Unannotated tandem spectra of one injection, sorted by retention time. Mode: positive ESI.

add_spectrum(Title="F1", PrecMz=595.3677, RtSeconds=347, peak_list=[(126.096,39),(166.090,88),(180.107,75),(285.168,48),(299.183,140),(300.192,296),(301.194,51),(303.181,24),(343.173,58),(344.182,136),(345.191,761),(346.195,151),(424.268,20),(425.280,78),(426.282,25),(468.260,49),(469.267,34),(470.280,1000),(471.282,346),(472.284,72),(593.354,110),(595.368,724)])

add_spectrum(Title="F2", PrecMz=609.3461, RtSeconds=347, peak_list=[(124.080,27),(126.095,23),(168.106,50),(180.107,1000),(181.110,99),(182.086,34),(182.123,63),(291.177,22),(293.201,27),(301.162,48),(303.179,423),(304.182,66),(305.192,29),(307.212,53),(315.146,26),(317.158,134),(318.161,27),(319.173,22),(347.171,54),(358.197,40),(359.209,33),(482.268,21),(484.260,39),(607.367,27),(609.345,28)])

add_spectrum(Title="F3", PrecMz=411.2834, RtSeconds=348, peak_list=[(115.043,92),(117.074,87),(128.072,110),(131.091,123),(134.079,85),(145.107,115),(152.110,92),(159.125,86),(166.096,163),(168.108,245),(180.108,279),(182.124,93),(183.123,85),(184.081,100),(217.133,114),(229.161,92),(233.124,117),(235.147,127),(238.138,98),(246.136,85),(247.129,99),(277.039,85),(289.111,93),(292.232,164),(307.156,151),(309.231,127),(327.173,96),(332.164,93),(337.160,117),(343.181,91),(345.187,108),(351.263,243),(366.100,85),(409.236,146),(409.280,131),(411.287,1000)])

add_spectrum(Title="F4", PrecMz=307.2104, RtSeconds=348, peak_list=[(105.074,30),(107.080,29),(108.084,40),(109.093,34),(110.099,25),(119.089,31),(120.085,33),(121.093,20),(122.100,748),(123.104,97),(126.095,52),(136.116,73),(138.094,47),(147.084,23),(164.076,24),(164.111,222),(165.095,36),(180.106,87),(182.123,1000),(183.126,118),(247.187,156),(248.190,22)])

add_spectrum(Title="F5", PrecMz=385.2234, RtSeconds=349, peak_list=[(121.069,25),(126.096,35),(131.089,29),(139.116,20),(145.101,40),(147.121,24),(158.101,111),(164.079,23),(173.099,28),(175.085,21),(193.124,23),(196.105,23),(199.113,21),(200.111,43),(201.117,46),(213.168,24),(214.131,21),(232.137,25),(242.127,36),(245.112,36),(253.201,28),(260.135,1000),(261.139,126),(261.168,28),(262.139,26),(271.112,21),(286.196,20),(303.179,55),(324.139,21),(346.203,21),(348.269,44)])

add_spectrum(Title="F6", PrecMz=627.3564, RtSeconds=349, peak_list=[(126.095,105),(166.091,136),(168.106,239),(180.107,601),(194.123,87),(196.098,77),(204.068,82),(289.161,107),(293.199,136),(299.145,101),(301.159,90),(303.179,254),(304.184,105),(305.197,98),(325.164,82),(327.141,98),(329.197,115),(331.200,116),(335.168,91),(343.173,131),(344.182,102),(359.168,134),(361.190,76),(377.180,1000),(378.183,194),(430.210,80),(466.249,211),(467.254,134),(468.262,350),(469.267,85),(484.254,373),(502.267,619),(503.273,153),(504.266,85),(593.352,202),(627.359,100)])

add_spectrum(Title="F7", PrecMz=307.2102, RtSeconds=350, peak_list=[(105.072,37),(106.070,25),(107.076,23),(108.084,73),(109.091,42),(110.100,31),(119.090,25),(120.084,35),(121.091,55),(122.100,801),(123.104,72),(124.080,28),(126.095,60),(136.079,21),(136.115,72),(138.096,48),(162.095,21),(164.072,24),(164.112,158),(165.095,34),(165.114,37),(180.106,161),(181.109,28),(182.122,1000),(183.125,164),(184.128,25),(247.188,167),(248.191,29),(307.211,28)])

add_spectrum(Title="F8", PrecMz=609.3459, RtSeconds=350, peak_list=[(124.080,54),(126.096,20),(164.075,28),(180.107,1000),(181.110,113),(182.088,26),(182.120,22),(287.147,34),(301.162,48),(303.179,373),(304.183,100),(317.160,73),(319.174,30),(330.106,22),(343.178,32),(344.182,20),(347.167,50),(348.173,22),(358.198,35),(361.186,31),(468.265,38),(482.274,21),(483.238,24),(483.269,27),(484.261,49),(485.269,33),(486.268,26),(593.351,27)])

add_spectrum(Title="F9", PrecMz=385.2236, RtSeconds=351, peak_list=[(105.076,227),(119.091,142),(133.102,144),(143.091,171),(146.105,146),(147.122,224),(149.102,195),(151.101,171),(156.086,195),(158.103,218),(162.056,145),(166.088,141),(171.122,181),(175.081,207),(179.107,159),(180.107,204),(181.102,166),(190.063,144),(191.104,144),(196.081,148),(198.124,146),(199.155,154),(201.135,172),(213.165,163),(231.108,154),(238.178,144),(241.101,163),(255.180,150),(260.135,1000),(261.139,175),(277.156,275),(283.171,153),(301.135,198),(301.175,160),(312.098,193),(368.156,145)])

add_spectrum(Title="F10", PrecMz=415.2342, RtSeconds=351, peak_list=[(105.071,124),(108.085,228),(114.070,134),(119.089,94),(123.049,272),(126.095,99),(136.078,94),(137.061,122),(146.097,92),(150.096,204),(162.057,101),(166.087,173),(168.105,1000),(169.105,125),(176.073,94),(180.106,220),(181.115,98),(189.092,92),(212.173,86),(216.146,87),(230.125,117),(231.182,90),(232.100,142),(246.120,93),(275.180,89),(277.193,88),(281.113,104),(285.124,87),(290.148,185),(291.148,97),(292.125,222),(293.195,164),(320.167,108),(341.178,93),(345.198,108),(399.160,92)])

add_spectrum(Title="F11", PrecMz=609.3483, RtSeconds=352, peak_list=[(108.084,23),(124.079,78),(126.095,33),(148.079,21),(164.075,40),(166.090,40),(168.107,38),(180.107,1000),(181.110,118),(182.087,57),(285.170,21),(287.148,46),(301.162,41),(303.179,454),(304.181,63),(305.195,31),(315.142,21),(316.143,41),(317.159,62),(317.197,23),(319.172,22),(329.197,33),(343.173,21),(344.184,24),(347.168,43),(358.197,40),(359.207,105),(360.212,21),(361.185,35),(468.261,23),(470.276,27),(484.294,146),(485.294,78),(486.274,24),(486.281,27),(591.332,22)])

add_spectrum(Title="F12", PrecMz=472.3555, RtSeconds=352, peak_list=[(93.074,136),(121.103,135),(123.086,136),(126.096,197),(140.076,148),(147.121,148),(149.102,132),(159.123,128),(161.138,157),(166.090,249),(174.141,121),(175.093,134),(175.157,148),(180.107,1000),(181.110,219),(184.080,134),(194.120,193),(195.119,135),(216.102,124),(219.146,126),(240.110,144),(253.112,136),(255.218,263),(269.138,128),(271.207,126),(273.231,302),(287.147,209),(288.145,130),(303.179,208),(329.159,182),(330.139,186),(345.154,232),(345.193,222),(347.174,479),(412.231,215),(470.335,126)])

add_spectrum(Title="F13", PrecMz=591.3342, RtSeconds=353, peak_list=[(126.096,110),(137.067,44),(138.092,51),(166.092,85),(167.084,45),(168.114,43),(169.060,43),(180.107,231),(255.189,88),(271.156,56),(276.157,47),(284.106,42),(285.166,91),(297.143,111),(299.183,680),(300.191,697),(301.195,147),(316.125,76),(329.195,43),(343.173,186),(344.182,494),(345.190,742),(406.219,42),(420.239,65),(422.252,70),(423.266,71),(424.270,55),(425.280,113),(450.210,70),(466.250,131),(468.264,189),(469.271,47),(470.278,1000),(471.287,48),(589.315,61),(591.336,235)])

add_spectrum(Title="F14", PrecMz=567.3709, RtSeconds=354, peak_list=[(126.094,111),(130.069,167),(150.095,119),(168.107,301),(180.106,491),(181.107,132),(210.121,143),(257.175,117),(273.168,113),(293.195,110),(298.138,114),(299.181,289),(300.191,559),(301.162,146),(301.192,177),(303.180,129),(315.177,524),(334.179,107),(397.230,97),(412.270,146),(415.292,101),(422.254,321),(423.259,153),(424.272,1000),(425.274,593),(426.274,156),(441.277,194),(442.278,112),(547.352,141),(548.354,112),(549.219,116),(549.358,752),(550.361,467),(551.373,102),(565.345,187),(565.391,296)])

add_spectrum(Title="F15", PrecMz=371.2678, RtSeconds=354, peak_list=[(95.089,476),(102.092,382),(105.074,451),(117.075,601),(119.089,520),(131.090,583),(133.102,502),(135.123,618),(138.095,626),(143.088,592),(157.100,421),(161.137,494),(166.093,412),(167.096,532),(173.138,382),(177.099,395),(180.103,382),(189.092,425),(199.153,438),(201.119,442),(202.219,485),(213.107,520),(216.201,592),(221.160,382),(231.123,489),(240.124,523),(241.058,631),(245.158,442),(248.068,738),(249.074,1000),(256.093,541),(261.138,502),(273.233,378),(275.160,506),(299.068,434),(301.183,502)])

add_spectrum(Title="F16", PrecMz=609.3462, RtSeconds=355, peak_list=[(124.079,67),(164.075,27),(180.107,1000),(181.109,125),(182.087,43),(287.147,26),(303.178,418),(304.182,87),(317.159,32),(484.260,38)])

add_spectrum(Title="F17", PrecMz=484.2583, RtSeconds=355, peak_list=[(123.084,30),(126.096,30),(133.105,39),(152.075,88),(159.123,28),(161.103,24),(162.096,32),(164.074,47),(166.090,147),(168.107,39),(178.089,45),(180.107,155),(181.057,26),(182.117,26),(185.138,23),(187.152,34),(191.112,35),(194.086,83),(201.093,24),(225.105,24),(258.144,47),(271.153,129),(281.136,31),(291.177,28),(295.251,26),(299.146,81),(300.148,43),(303.177,49),(308.107,25),(313.162,42),(331.173,416),(332.179,105),(341.157,48),(359.170,1000),(360.173,232),(361.178,66)])

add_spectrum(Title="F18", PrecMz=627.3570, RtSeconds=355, peak_list=[(126.094,219),(148.076,200),(150.095,148),(166.090,215),(168.106,459),(180.106,1000),(181.111,170),(204.067,167),(275.183,185),(291.176,593),(292.185,137),(293.197,292),(301.162,235),(303.177,202),(316.183,132),(327.142,199),(329.157,192),(343.170,173),(344.183,146),(345.189,145),(359.169,269),(361.183,156),(377.181,844),(378.183,198),(466.247,509),(467.253,202),(468.259,352),(469.264,208),(484.256,392),(502.267,491),(503.275,353),(591.335,328),(592.344,146),(593.353,184),(609.351,206),(625.337,138)])

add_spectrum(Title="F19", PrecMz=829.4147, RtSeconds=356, peak_list=[(108.085,91),(120.082,60),(126.093,55),(137.072,88),(146.064,101),(147.070,55),(150.094,52),(155.074,80),(163.142,53),(180.106,260),(181.108,69),(206.078,55),(222.166,55),(250.162,1000),(251.165,119),(272.134,54),(283.122,53),(293.136,100),(293.192,123),(301.154,66),(303.178,66),(305.186,96),(307.211,60),(310.200,91),(311.200,64),(338.195,285),(356.209,252),(417.205,76),(420.236,65),(469.267,56),(474.221,115),(498.165,58),(514.195,53),(525.195,85),(723.357,59),(829.405,135)])

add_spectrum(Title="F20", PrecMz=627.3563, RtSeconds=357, peak_list=[(150.097,175),(166.093,122),(168.106,242),(180.107,1000),(181.107,122),(273.166,125),(275.148,135),(275.180,255),(279.112,132),(289.168,137),(291.179,340),(292.184,181),(293.192,251),(299.148,169),(301.161,333),(303.178,196),(329.155,221),(329.194,123),(343.171,134),(359.170,217),(361.186,135),(363.167,154),(377.179,801),(378.183,184),(442.241,132),(466.248,438),(467.251,197),(468.260,319),(484.259,299),(485.262,199),(502.265,758),(503.264,214),(591.332,158),(592.337,132),(593.349,268),(594.347,182)])

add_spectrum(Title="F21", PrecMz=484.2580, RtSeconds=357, peak_list=[(102.064,149),(105.074,150),(120.085,150),(126.095,196),(131.090,184),(132.015,168),(132.083,139),(133.105,168),(147.121,151),(150.096,134),(152.073,229),(159.120,135),(161.135,124),(166.090,216),(168.107,148),(169.106,130),(180.106,498),(194.084,207),(195.086,151),(218.156,128),(225.171,121),(231.137,127),(271.153,318),(291.182,124),(293.191,125),(303.177,138),(331.173,489),(339.192,123),(340.178,135),(341.154,148),(343.171,139),(359.170,1000),(360.169,142),(360.215,153),(464.268,130),(484.254,157)])

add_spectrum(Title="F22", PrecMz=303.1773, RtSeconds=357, peak_list=[(107.059,56),(107.076,73),(116.007,51),(120.084,179),(121.090,81),(123.045,51),(124.079,202),(126.042,52),(126.091,50),(128.081,56),(134.100,64),(136.081,178),(138.095,307),(139.098,55),(141.074,85),(142.083,56),(143.089,53),(156.052,61),(164.075,374),(171.085,90),(172.117,53),(175.051,50),(179.083,50),(180.107,1000),(180.140,64),(181.101,90),(182.119,68),(185.039,51),(186.100,54),(189.091,51),(197.119,64),(243.162,76),(245.169,65),(251.029,51),(287.154,56),(301.164,81)])

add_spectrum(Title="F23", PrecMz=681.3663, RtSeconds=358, peak_list=[(130.068,128),(136.073,169),(155.074,157),(167.073,127),(168.106,377),(180.105,1000),(181.105,206),(182.120,125),(194.118,150),(238.067,160),(293.187,136),(294.104,133),(305.189,125),(306.106,128),(316.124,136),(331.166,118),(345.153,157),(347.168,129),(347.227,148),(351.189,135),(371.122,129),(377.208,158),(379.133,164),(389.131,186),(440.196,121),(492.180,136),(507.234,139),(539.219,118),(587.332,129),(649.337,285),(650.338,147),(663.233,127),(665.310,119),(678.263,144),(678.321,129),(681.363,438)])

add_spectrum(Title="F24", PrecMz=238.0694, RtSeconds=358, peak_list=[(51.939,97),(93.070,94),(102.050,104),(104.069,126),(115.057,241),(119.054,105),(120.086,88),(127.061,88),(128.063,264),(129.050,167),(130.063,104),(137.019,1000),(138.024,94),(139.014,165),(141.059,171),(142.069,792),(143.077,528),(148.044,99),(151.057,90),(156.033,93),(158.104,96),(160.084,113),(161.140,94),(162.008,110),(164.032,94),(165.015,588),(167.011,404),(170.065,410),(174.053,90),(178.049,371),(180.009,90),(193.054,112),(206.041,203),(208.038,184),(211.025,116),(223.110,105)])

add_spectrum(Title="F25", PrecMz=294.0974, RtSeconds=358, peak_list=[(93.078,139),(108.084,432),(116.069,201),(119.090,244),(129.106,129),(133.103,117),(135.087,134),(140.052,201),(146.064,121),(148.112,113),(149.020,426),(151.016,291),(156.086,138),(157.056,217),(159.120,167),(166.091,163),(167.082,134),(168.106,324),(184.081,330),(185.084,186),(187.074,123),(192.061,121),(195.027,286),(199.159,112),(200.116,113),(201.130,240),(205.087,170),(210.082,136),(213.051,115),(213.087,123),(220.057,1000),(221.060,129),(222.052,204),(223.226,139),(226.150,113),(248.049,146)])

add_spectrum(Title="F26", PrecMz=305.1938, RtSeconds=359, peak_list=[(105.069,42),(106.071,55),(107.074,85),(108.083,103),(109.091,55),(110.098,45),(119.051,41),(119.085,63),(120.084,88),(121.053,40),(121.091,123),(122.100,797),(123.105,78),(124.079,74),(126.095,102),(134.093,47),(136.079,206),(136.111,94),(138.095,158),(149.142,42),(153.023,60),(162.097,167),(164.075,172),(164.109,101),(165.085,40),(166.089,57),(168.105,42),(180.106,715),(181.110,97),(182.087,56),(182.123,1000),(183.127,149),(245.171,47),(247.187,192),(248.192,43),(303.097,52)])

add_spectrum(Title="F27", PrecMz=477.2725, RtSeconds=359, peak_list=[(95.090,156),(109.067,155),(123.084,141),(130.068,153),(138.095,230),(151.080,161),(157.103,141),(158.063,141),(159.119,219),(168.109,162),(171.109,161),(173.138,152),(175.119,136),(180.106,880),(181.106,226),(184.077,274),(212.080,136),(234.134,171),(249.134,235),(251.184,166),(269.198,424),(280.194,136),(282.190,245),(284.210,162),(285.201,206),(286.206,190),(287.210,1000),(288.210,253),(305.224,193),(310.189,158),(327.218,182),(345.227,616),(346.228,211),(351.224,158),(355.166,200),(431.283,138)])

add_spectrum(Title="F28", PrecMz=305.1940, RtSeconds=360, peak_list=[(91.060,76),(105.073,117),(106.069,57),(107.077,44),(109.092,40),(110.071,62),(120.085,154),(121.090,42),(122.099,957),(123.071,44),(123.102,59),(124.077,108),(126.095,63),(134.099,61),(136.079,182),(136.117,115),(137.082,39),(138.096,160),(145.084,40),(150.057,53),(162.096,81),(164.074,306),(164.109,175),(166.091,58),(180.106,806),(181.110,90),(182.123,1000),(183.123,76),(205.136,44),(205.164,41),(220.133,82),(229.139,39),(243.160,46),(245.171,56),(247.185,208),(303.064,58)])

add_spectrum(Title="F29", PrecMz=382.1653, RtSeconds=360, peak_list=[(105.071,30),(115.058,37),(121.068,31),(131.088,47),(134.048,36),(136.080,43),(147.122,30),(150.058,38),(152.061,37),(165.024,38),(167.026,56),(167.145,35),(171.120,30),(176.073,32),(176.107,36),(178.124,31),(180.105,58),(182.054,1000),(183.055,52),(184.052,31),(187.110,35),(194.054,241),(195.057,60),(197.100,38),(201.137,29),(206.056,30),(250.118,704),(251.122,92),(252.111,35),(271.180,34),(287.131,36),(291.201,45),(299.140,44),(364.134,30),(380.260,40),(382.164,63)])

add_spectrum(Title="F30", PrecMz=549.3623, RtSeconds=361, peak_list=[(227.161,24),(285.168,21),(299.185,701),(300.194,1000),(301.196,303),(302.199,34),(424.272,158),(425.280,262),(426.284,88),(549.362,353)])

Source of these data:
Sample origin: Homo sapiens
Instrument: maXis
Study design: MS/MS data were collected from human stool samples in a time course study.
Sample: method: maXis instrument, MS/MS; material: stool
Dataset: Human Stool Study from Human Stool
Tags: Human, Time Course, Stool
